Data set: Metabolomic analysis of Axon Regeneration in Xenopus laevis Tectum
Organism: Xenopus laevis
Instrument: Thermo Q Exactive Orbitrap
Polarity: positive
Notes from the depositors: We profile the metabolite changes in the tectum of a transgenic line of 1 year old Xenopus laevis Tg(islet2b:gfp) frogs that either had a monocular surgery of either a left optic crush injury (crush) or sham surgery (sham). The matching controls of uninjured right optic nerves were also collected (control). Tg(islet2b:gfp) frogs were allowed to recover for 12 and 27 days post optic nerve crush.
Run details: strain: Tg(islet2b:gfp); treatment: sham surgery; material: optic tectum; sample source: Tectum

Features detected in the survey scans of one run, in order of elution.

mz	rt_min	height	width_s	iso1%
129.1387	1.25	4.5e5	6	-
424.3623	1.25	4.5e5	4	-
394.3521	1.25	4.5e5	4	-
172.9795	1.25	4.5e5	6	-
484.3835	1.25	4.4e5	4	-
503.3336	1.25	4.4e5	5	46
368.4244	1.25	4.4e5	4	-
127.1230	1.25	4.3e5	5	-
542.4251	1.25	4.3e5	4	31
204.0588	1.25	4.3e5	5	-
239.1485	1.25	4.3e5	4	-
285.2897	1.25	4.2e5	4	-
374.3410	1.25	4.2e5	4	-
497.2350	1.25	4.2e5	4	-
437.2349	1.25	4.1e5	4	-
742.4491	1.25	4.1e5	4	37
729.4173	1.25	4.1e5	4	-
174.1487	1.25	4.0e5	7	-
499.2216	1.25	4.0e5	4	-
94.0655	1.25	4.0e5	5	-
440.3574	1.25	3.9e5	4	-
614.4825	1.25	3.9e5	4	43
533.3440	1.25	3.9e5	6	-
356.3152	1.25	3.9e5	4	-
233.0782	1.25	3.8e5	4	-
172.1694	1.25	3.8e5	6	-
591.3859	1.25	3.7e5	4	40
258.2786	1.25	3.7e5	4	-
324.1506	1.25	3.7e5	4	-
564.3579	1.25	3.7e5	4	-
483.2474	1.25	3.7e5	4	-
200.2006	1.25	3.7e5	7	-
186.1850	1.25	3.7e5	7	-
251.1850	1.25	3.7e5	4	-
272.2942	1.25	3.6e5	4	-
193.1811	1.25	3.6e5	12	-
625.3909	1.25	3.6e5	4	-
531.3857	1.25	3.6e5	4	-
270.3149	1.25	3.6e5	4	-
371.0916	1.25	3.6e5	4	-
280.2994	1.25	3.6e5	5	-
563.3548	1.25	3.5e5	5	-
519.3285	1.25	3.5e5	5	-
158.1538	1.25	3.5e5	4	-
228.2319	1.25	3.4e5	7	-
108.0810	1.25	3.4e5	7	-
337.1457	1.25	3.4e5	4	-
370.3673	1.25	3.4e5	5	-
254.2837	1.25	3.4e5	4	-
540.4248	1.25	3.3e5	4	-
396.3312	1.25	3.3e5	4	-
586.4514	1.25	3.3e5	4	-
459.3282	1.25	3.3e5	5	-
556.4408	1.25	3.2e5	4	-
437.1927	1.25	3.2e5	4	-
773.4441	1.25	3.2e5	10	-
429.3179	1.25	3.2e5	4	-
400.3051	1.25	3.2e5	4	-
615.3261	1.25	3.1e5	4	-
489.3179	1.25	3.1e5	7	-
763.3784	1.25	3.0e5	5	-
380.3362	1.25	3.0e5	4	-
312.3618	1.25	3.0e5	5	-
220.0794	1.25	3.0e5	8	-
577.3702	1.25	2.9e5	5	-
473.3437	1.25	2.9e5	4	-
600.4670	1.25	2.9e5	4	-
541.2609	1.25	2.8e5	6	-
545.2446	1.25	2.8e5	6	-
475.3024	1.25	2.8e5	5	-
240.9667	1.25	2.8e5	5	-
659.3522	1.25	2.8e5	4	-
71.0821	1.25	2.8e5	4	-
752.5141	1.25	2.7e5	4	-
505.3129	1.25	2.7e5	7	-
202.1799	1.25	2.7e5	5	-
481.2609	1.25	2.7e5	5	-
214.2162	1.25	2.7e5	7	-
366.3207	1.25	2.7e5	4	-
708.5098	1.25	2.6e5	4	68
434.2661	1.25	2.6e5	5	-
461.3475	1.25	2.6e5	6	-
104.1045	1.25	2.6e5	9	-
144.1382	1.25	2.6e5	7	-
549.3389	1.25	2.6e5	5	-
114.1279	1.25	2.6e5	7	-
213.1382	1.25	2.6e5	5	-
635.4121	1.25	2.6e5	7	-
219.0947	1.25	2.6e5	7	-
658.5087	1.25	2.6e5	4	-
786.4752	1.25	2.6e5	4	-
459.3071	1.25	2.6e5	5	-
401.2867	1.25	2.5e5	5	-
130.1590	1.25	2.5e5	6	-
528.4093	1.25	2.5e5	4	-
405.2604	1.25	2.5e5	7	-
387.0864	1.25	2.4e5	5	-
607.3806	1.25	2.4e5	7	-
231.1270	1.25	2.4e5	4	-
328.2322	1.25	2.4e5	5	-
